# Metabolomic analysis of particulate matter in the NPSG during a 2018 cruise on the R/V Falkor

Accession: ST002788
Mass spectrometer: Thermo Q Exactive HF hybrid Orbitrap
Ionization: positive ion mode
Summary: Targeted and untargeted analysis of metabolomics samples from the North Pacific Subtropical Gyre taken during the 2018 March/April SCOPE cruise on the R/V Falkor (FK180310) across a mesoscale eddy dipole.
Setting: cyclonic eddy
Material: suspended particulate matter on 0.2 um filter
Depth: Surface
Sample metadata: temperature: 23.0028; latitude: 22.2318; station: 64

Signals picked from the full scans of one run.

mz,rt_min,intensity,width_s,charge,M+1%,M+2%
160.133,2.01,1.0e5,4,-,-,-
316.176,2.01,9.9e4,226,-,-,-
127.112,2.01,8.2e4,45,-,-,-
239.089,2.01,7.2e4,95,-,-,-
173.117,2.01,6.4e4,37,-,-,-
323.147,2.01,6.3e4,29,-,-,-
159.117,2.01,5.6e4,37,-,-,-
155.107,2.02,3.1e5,288,-,-,-
179.107,2.02,2.9e5,270,-,-,-
217.105,2.02,2.9e5,5,-,-,-
107.086,2.02,2.3e5,254,-,-,-
246.170,2.02,1.8e5,302,-,-,-
302.196,2.02,1.7e5,119,-,-,-
169.050,2.02,1.6e5,5,-,-,-
169.134,2.02,1.4e5,94,-,-,-
133.086,2.02,1.1e5,8,-,-,-
191.107,2.02,9.0e4,42,-,-,-
85.065,2.02,8.5e4,273,-,-,-
228.160,2.02,8.3e4,128,-,-,-
434.275,2.02,6.5e4,13,-,-,-
141.055,2.02,6.0e4,39,-,-,-
265.143,2.02,5.9e4,27,-,-,-
256.155,2.02,5.7e4,12,-,-,-
281.175,2.02,5.5e4,11,-,-,-
231.170,2.02,5.3e4,4,-,-,-
128.107,2.02,5.0e4,19,-,-,-
141.091,2.04,3.3e5,280,-,-,-
167.107,2.04,2.8e5,254,-,-,-
165.091,2.04,2.8e5,233,-,-,-
127.076,2.04,2.8e5,263,-,-,-
119.086,2.04,2.3e5,219,-,-,-
243.123,2.04,2.1e5,245,-,-,-
198.149,2.04,2.1e5,5,-,-,-
210.160,2.04,2.1e5,5,-,-,-
324.202,2.04,2.0e5,119,-,-,-
199.097,2.04,1.9e5,88,-,-,-
225.112,2.04,1.8e5,218,-,-,-
181.086,2.04,1.8e5,242,-,-,-
111.044,2.04,1.8e5,258,-,-,-
283.115,2.04,1.6e5,121,-,-,-
239.128,2.04,1.6e5,265,-,-,-
255.122,2.04,1.5e5,299,-,-,-
149.096,2.04,1.4e5,252,-,-,-
95.050,2.04,1.3e5,206,-,-,-
216.160,2.04,1.3e5,5,-,-,-
241.106,2.04,1.2e5,40,-,-,-
301.126,2.04,1.2e5,9,-,-,-
211.096,2.04,1.1e5,51,-,-,-
225.123,2.04,1.1e5,8,-,-,-
210.113,2.04,1.0e5,46,-,-,-
226.144,2.04,9.7e4,35,-,-,-
147.081,2.04,9.5e4,47,-,-,-
246.134,2.04,9.4e4,17,-,-,-
229.107,2.04,8.9e4,39,-,-,-
143.070,2.04,8.6e4,220,-,-,-
313.126,2.04,7.8e4,115,-,-,-
113.096,2.04,7.6e4,258,-,-,-
192.102,2.04,7.3e4,329,-,-,-
216.123,2.04,7.3e4,160,-,-,-
83.050,2.04,7.0e4,236,-,-,-
173.081,2.04,6.9e4,14,-,-,-
221.117,2.04,6.7e4,129,-,-,-
258.170,2.04,6.5e4,89,-,-,-
315.143,2.04,6.2e4,48,-,-,-
184.097,2.04,5.9e4,43,-,-,-
243.159,2.04,5.9e4,56,-,-,-
167.118,2.04,5.9e4,34,-,-,-
309.131,2.04,5.7e4,6,-,-,-
339.142,2.04,5.6e4,8,-,-,-
402.249,2.04,5.6e4,11,-,-,-
126.092,2.04,5.4e4,31,-,-,-
244.118,2.04,5.2e4,11,-,-,-
318.155,2.04,5.1e4,8,-,-,-
161.133,2.04,5.0e4,10,-,-,-
124.076,2.05,3.4e5,161,-,-,-
201.112,2.05,2.0e5,49,-,-,-
264.144,2.05,1.8e5,10,-,-,-
105.070,2.05,1.7e5,253,-,-,-
151.076,2.05,1.4e5,208,-,-,-
234.077,2.05,1.3e5,287,-,-,-
154.086,2.05,1.2e5,294,-,-,-
227.176,2.05,1.2e5,5,-,-,-
227.090,2.05,9.5e4,17,-,-,-
214.144,2.05,9.1e4,130,-,-,-
139.086,2.05,6.4e4,49,-,-,-
158.118,2.05,6.4e4,29,-,-,-
240.123,2.05,6.2e4,32,-,-,-
331.175,2.05,5.1e4,5,-,-,-
153.055,2.07,2.2e5,25,-,-,-
187.097,2.07,1.4e5,42,-,-,-
226.108,2.07,1.0e5,7,-,-,-
183.113,2.07,6.8e4,198,-,-,-
119.090,2.07,5.0e4,6,-,-,-
185.081,2.08,2.3e5,10,-,-,-
155.070,2.08,2.1e5,247,-,-,-
212.128,2.08,2.0e5,51,-,-,-
190.108,2.08,1.7e5,214,-,-,-
228.123,2.08,1.3e5,33,-,-,-
121.065,2.08,1.2e5,59,-,-,-
247.167,2.08,1.1e5,7,-,-,-
242.139,2.08,1.0e5,54,-,-,-
172.097,2.08,9.1e4,258,-,-,-
196.097,2.08,8.7e4,227,-,-,-
272.149,2.08,8.1e4,140,-,-,-
232.118,2.08,8.0e4,33,-,-,-
178.087,2.08,7.1e4,11,-,-,-
214.108,2.08,6.5e4,19,-,-,-
198.113,2.08,5.8e4,32,-,-,-
218.103,2.08,5.3e4,24,-,-,-
464.845,2.10,6.0e4,38,-,-,-
172.116,2.10,5.7e4,33,-,-,-
101.071,2.15,4.8e4,11,-,-,-
168.123,2.16,4.0e5,21,-,-,-
173.078,2.16,1.1e5,19,-,-,-
83.086,2.19,4.9e4,24,-,-,-
289.165,2.19,4.5e4,24,-,-,-
96.958,2.21,8.6e4,54,-,-,-
194.085,2.21,7.6e4,248,-,-,-
299.185,2.21,4.9e4,4,-,-,-
137.984,2.22,9.2e4,125,-,-,-
89.060,2.24,1.4e5,24,-,-,-
284.149,2.24,8.1e4,54,-,-,-
206.139,2.24,7.9e4,22,-,-,-
227.176,2.24,7.1e4,6,-,-,-
225.123,2.24,6.3e4,6,-,-,-
83.015,2.24,4.9e4,20,-,-,-
158.027,2.24,4.3e4,12,-,-,-
281.175,2.24,4.3e4,6,-,-,-
171.065,2.25,1.7e5,26,-,-,-
367.094,2.25,1.6e5,38,-,-,-
110.060,2.25,1.4e5,231,-,-,-
225.208,2.25,9.0e4,61,-,-,-
147.931,2.25,8.6e4,8,-,-,-
149.931,2.25,7.0e4,14,-,-,-
84.012,2.25,6.6e4,30,-,-,-
142.086,2.25,5.7e4,25,-,-,-
147.092,2.25,4.9e4,18,-,-,-
102.128,2.25,4.5e4,6,-,-,-
100.025,2.27,2.4e5,29,-,-,-
223.094,2.27,1.8e5,18,-,-,-
213.099,2.27,1.0e5,213,-,-,-
138.055,2.27,6.3e4,34,-,-,-
398.873,2.27,5.9e4,30,-,-,-
188.092,2.27,5.3e4,11,-,-,-
149.060,2.27,4.5e4,6,-,-,-
106.066,2.28,6.7e4,85,-,-,-
180.045,2.28,6.5e4,31,-,-,-
169.069,2.28,5.2e4,9,-,-,-
87.056,2.28,5.1e4,14,-,-,-
298.097,2.31,8.9e4,20,-,-,-
251.985,2.31,4.9e4,13,-,-,-
318.155,2.31,4.4e4,9,-,-,-
200.128,2.33,1.5e5,45,-,-,-
101.071,2.33,5.6e4,14,-,-,-
331.175,2.33,4.3e4,10,-,-,-
135.097,2.34,9.5e4,17,-,-,-
152.100,2.34,6.8e4,18,-,-,-
232.191,2.34,4.2e4,9,-,-,-
122.547,2.36,6.4e4,24,-,-,-
161.999,2.37,5.8e4,43,-,-,-
317.160,2.42,4.4e4,13,-,-,-
235.132,2.44,4.7e4,12,-,-,-
319.195,2.45,4.6e4,33,-,-,-
164.107,2.47,5.5e4,31,-,-,-
387.200,2.47,4.7e4,16,-,-,-
161.133,2.47,4.5e4,9,-,-,-
126.092,2.47,4.3e4,13,-,-,-
448.255,2.48,5.8e4,18,-,-,-
368.228,2.48,5.3e4,28,-,-,-
402.249,2.48,5.2e4,6,-,-,-
339.142,2.48,4.4e4,11,-,-,-
278.212,2.53,5.8e4,17,-,-,-
122.547,2.53,5.7e4,4,-,-,-
244.118,2.53,4.5e4,33,-,-,-
239.089,2.53,4.2e4,10,-,-,-
133.101,2.54,1.0e5,246,-,-,-
314.185,2.54,7.3e4,23,-,-,-
363.221,2.54,4.8e4,6,-,-,-
169.069,2.54,4.7e4,6,-,-,-
243.159,2.54,4.5e4,17,-,-,-
79.022,2.56,3.0e5,22,-,-,-
71.050,2.56,5.2e4,75,-,-,-
97.040,2.57,2.0e5,21,-,-,-
96.045,2.59,6.0e4,40,-,-,-
149.060,2.59,5.6e4,18,-,-,-
168.096,2.59,5.2e4,12,-,-,-
97.077,2.61,3.8e5,25,-,-,-
75.056,2.61,3.6e5,4,-,-,-
98.072,2.61,3.5e5,4,-,-,-
89.072,2.61,2.8e5,4,-,-,-
140.082,2.61,2.2e5,4,-,-,-
296.918,2.61,2.0e5,4,-,-,-
113.071,2.61,1.5e5,4,-,-,-
184.920,2.61,1.3e5,6,-,-,-
116.119,2.61,1.3e5,61,-,-,-
117.103,2.61,1.2e5,11,-,-,-
122.072,2.61,8.5e4,33,-,-,-
244.191,2.61,5.5e4,57,-,-,-
203.092,2.62,4.4e4,6,-,-,-
147.984,2.62,4.3e4,25,-,-,-
93.041,2.64,5.5e4,72,-,-,-
278.196,2.64,5.1e4,18,-,-,-
343.212,2.64,4.7e4,9,-,-,-
432.259,2.65,5.5e4,23,-,-,-
336.238,2.65,5.0e4,21,-,-,-
310.186,2.65,4.8e4,21,-,-,-
321.211,2.68,5.6e4,5,-,-,-
383.205,2.68,5.3e4,25,-,-,-
83.086,2.68,5.2e4,27,-,-,-
369.227,2.68,4.6e4,5,-,-,-
161.133,2.68,4.4e4,14,-,-,-
131.075,2.70,9.6e4,17,-,-,-
126.092,2.70,4.5e4,17,-,-,-
175.039,2.71,1.8e5,17,-,-,-
198.113,2.71,5.2e4,8,-,-,-
149.060,2.71,4.6e4,13,-,-,-
148.097,2.71,4.5e4,17,-,-,-
110.105,2.71,4.5e4,18,-,-,-
169.069,2.71,4.3e4,6,-,-,-
141.054,2.73,5.2e4,13,-,-,-
124.112,2.76,6.7e4,51,-,-,-
105.043,2.76,5.1e4,20,-,-,-
358.222,2.76,4.8e4,38,-,-,-
170.118,2.77,3.4e5,149,-,-,-
142.123,2.77,9.9e4,53,-,-,-
188.128,2.79,2.7e5,110,-,-,-
223.977,2.79,2.1e5,197,-,-,-
239.089,2.79,5.4e4,66,-,-,-
366.249,2.79,5.2e4,48,-,-,-
385.221,2.79,4.6e4,7,-,-,-
251.985,2.80,5.8e4,25,-,-,-
299.185,2.80,5.7e4,40,-,-,-
357.153,2.80,4.8e4,13,-,-,-
184.097,2.84,4.8e4,17,-,-,-
281.175,2.84,4.7e4,26,-,-,-
107.050,2.84,4.4e4,21,-,-,-
172.133,2.84,4.3e4,8,-,-,-
434.275,2.85,5.8e4,80,-,-,-
208.133,2.85,5.2e4,12,-,-,-
396.223,2.85,4.9e4,26,-,-,-
128.071,2.87,9.6e4,163,-,-,-
373.094,2.87,4.4e4,11,-,-,-
101.071,2.91,1.1e5,5,-,-,-
87.056,2.91,1.0e5,22,-,-,-
172.116,2.91,4.7e4,6,-,-,-
137.133,2.93,4.3e4,7,-,-,-
252.109,2.94,2.7e5,18,-,-,-
136.062,2.96,9.6e4,18,-,-,-
310.186,2.96,4.7e4,9,-,-,-
167.118,2.96,4.2e4,7,-,-,-
464.845,2.97,5.3e4,7,-,-,-
317.160,2.97,4.9e4,26,-,-,-
203.092,2.97,4.7e4,17,-,-,-
103.956,2.99,8.8e4,68,-,-,-
122.547,2.99,5.8e4,56,-,-,-
119.069,2.99,5.2e4,20,-,-,-
244.118,2.99,4.6e4,15,-,-,-
233.915,3.00,3.7e5,17,-,-,-
235.913,3.00,3.4e5,17,-,-,-
271.190,3.00,6.3e4,60,-,-,-
161.999,3.00,6.1e4,21,-,-,-
346.186,3.02,7.5e4,253,-,-,-
96.089,3.02,6.0e4,77,-,-,-
227.090,3.02,5.3e4,31,-,-,-
240.123,3.02,5.2e4,29,-,-,-
121.967,3.02,4.7e4,7,-,-,-
247.167,3.04,5.0e4,11,-,-,-
220.118,3.04,4.7e4,9,-,-,-
157.122,3.04,4.3e4,15,-,-,-
126.066,3.05,2.3e5,69,-,-,-
109.076,3.05,2.2e5,4,-,-,-
127.087,3.05,1.9e5,24,-,-,-
122.071,3.05,1.1e5,78,-,-,-
101.071,3.05,1.1e5,12,-,-,-
85.077,3.05,1.0e5,8,-,-,-
237.911,3.05,8.1e4,15,-,-,-
152.082,3.05,8.0e4,164,-,-,-
336.326,3.05,7.9e4,32,-,-,-
139.086,3.05,7.2e4,75,-,-,-
101.108,3.05,7.1e4,6,-,-,-
344.207,3.05,6.9e4,105,-,-,-
402.249,3.05,6.8e4,37,-,-,-
383.205,3.05,6.4e4,10,-,-,-
205.123,3.05,5.6e4,11,-,-,-
411.990,3.05,5.4e4,18,-,-,-
448.255,3.05,5.3e4,30,-,-,-
385.221,3.05,4.8e4,10,-,-,-
172.116,3.05,4.7e4,4,-,-,-
265.143,3.05,4.5e4,13,-,-,-
218.103,3.05,4.5e4,17,-,-,-
157.170,3.05,4.4e4,27,-,-,-
126.092,3.05,4.3e4,8,-,-,-
355.935,3.07,3.7e5,61,-,-,-
147.984,3.07,6.9e4,22,-,-,-
287.089,3.07,6.0e4,101,-,-,-
278.196,3.07,5.6e4,12,-,-,-
147.081,3.07,5.0e4,34,-,-,-
381.231,3.07,4.2e4,13,-,-,-
145.986,3.08,1.5e5,61,-,-,-
249.154,3.08,7.6e4,24,-,-,-
315.143,3.08,5.6e4,63,-,-,-
388.233,3.08,5.3e4,23,-,-,-
167.118,3.08,5.1e4,9,-,-,-
432.259,3.08,4.8e4,20,-,-,-
116.071,3.13,1.9e5,24,-,-,-
317.160,3.13,4.8e4,4,-,-,-
105.043,3.13,4.7e4,7,-,-,-
142.086,3.13,4.5e4,8,-,-,-
270.134,3.15,6.7e4,33,-,-,-
111.067,3.15,5.2e4,9,-,-,-
119.069,3.15,5.0e4,36,-,-,-
93.045,3.16,9.0e4,23,-,-,-
125.079,3.18,6.5e4,19,-,-,-
106.066,3.19,4.9e4,13,-,-,-
71.050,3.21,4.9e4,8,-,-,-
172.087,3.22,1.7e5,14,-,-,-
180.045,3.22,5.7e4,11,-,-,-
273.095,3.24,1.5e5,82,-,-,-
172.091,3.24,1.0e5,17,-,-,-
231.116,3.24,7.0e4,91,-,-,-
432.259,3.24,5.2e4,14,-,-,-
278.196,3.24,5.0e4,6,-,-,-
385.221,3.24,5.0e4,8,-,-,-
97.102,3.24,4.4e4,10,-,-,-
220.155,3.24,4.4e4,11,-,-,-
157.122,3.24,4.4e4,7,-,-,-
84.012,3.24,4.3e4,13,-,-,-
251.991,3.25,1.8e5,197,-,-,-
383.153,3.25,1.3e5,22,-,-,-
295.190,3.25,7.3e4,245,-,-,-
355.174,3.25,6.5e4,79,-,-,-
268.155,3.25,5.7e4,20,-,-,-
319.195,3.25,5.6e4,33,-,-,-
117.103,3.25,4.8e4,10,-,-,-
154.080,3.27,9.4e4,16,-,-,-
345.191,3.27,5.9e4,13,-,-,-
358.222,3.27,5.8e4,11,-,-,-
85.029,3.28,4.6e4,13,-,-,-
162.929,3.30,4.9e4,18,-,-,-
71.050,3.32,5.3e4,6,-,-,-
232.155,3.33,1.6e5,176,-,-,-
105.045,3.33,5.0e4,6,-,-,-
309.168,3.33,4.9e4,12,-,-,-
83.086,3.33,4.9e4,32,-,-,-
127.033,3.35,8.7e4,25,-,-,-
194.068,3.35,7.9e4,14,-,-,-
161.005,3.35,6.2e4,10,-,-,-
122.970,3.35,6.2e4,57,-,-,-
187.144,3.35,5.6e4,96,-,-,-
232.191,3.36,4.8e4,7,-,-,-
381.231,3.38,4.6e4,8,-,-,-
118.123,3.39,5.0e4,25,-,-,-
275.149,3.41,6.1e4,131,-,-,-
140.107,3.41,4.8e4,13,-,-,-
259.154,3.42,5.4e4,20,-,-,-
140.079,3.42,5.0e4,31,-,-,-
167.118,3.42,4.9e4,24,-,-,-
203.092,3.44,4.3e4,9,-,-,-
150.085,3.45,1.1e5,18,-,-,-
362.181,3.45,6.9e4,43,-,-,-
300.181,3.45,6.8e4,13,-,-,-
188.038,3.45,6.0e4,10,-,-,-
265.143,3.45,5.2e4,10,-,-,-
137.133,3.45,4.6e4,9,-,-,-
173.129,3.47,5.2e4,10,-,-,-
196.091,3.48,7.8e4,22,-,-,-
167.143,3.48,7.2e4,262,-,-,-
448.255,3.48,5.4e4,25,-,-,-
164.101,3.50,1.4e5,20,-,-,-
228.131,3.50,7.0e4,89,-,-,-
269.101,3.50,6.5e4,26,-,-,-
161.133,3.50,5.6e4,36,-,-,-
258.170,3.50,5.3e4,10,-,-,-
116.119,3.51,5.0e4,13,-,-,-
153.127,3.53,7.7e4,267,-,-,-
251.985,3.53,5.7e4,31,-,-,-
358.222,3.53,5.0e4,15,-,-,-
273.089,3.55,1.6e5,14,-,-,-
181.109,3.55,5.6e4,12,-,-,-
126.092,3.55,4.9e4,16,-,-,-
147.080,3.55,4.7e4,14,-,-,-
125.060,3.56,2.5e5,297,-,-,-
243.159,3.56,6.4e4,42,-,-,-
317.160,3.56,5.7e4,29,-,-,-
212.136,3.56,5.7e4,8,-,-,-
247.167,3.56,5.4e4,9,-,-,-
85.077,3.56,4.9e4,14,-,-,-
180.045,3.56,4.9e4,14,-,-,-
84.012,3.56,4.2e4,7,-,-,-
215.164,3.58,1.3e5,177,-,-,-
156.102,3.58,1.1e5,252,-,-,-
202.108,3.58,9.8e4,82,-,-,-
332.170,3.58,7.4e4,213,-,-,-
318.155,3.58,7.0e4,161,-,-,-
227.090,3.58,5.7e4,29,-,-,-
220.154,3.58,4.7e4,10,-,-,-
167.154,3.61,5.7e4,24,-,-,-
128.107,3.64,5.6e4,39,-,-,-
188.092,3.64,4.8e4,6,-,-,-
172.116,3.64,4.8e4,8,-,-,-
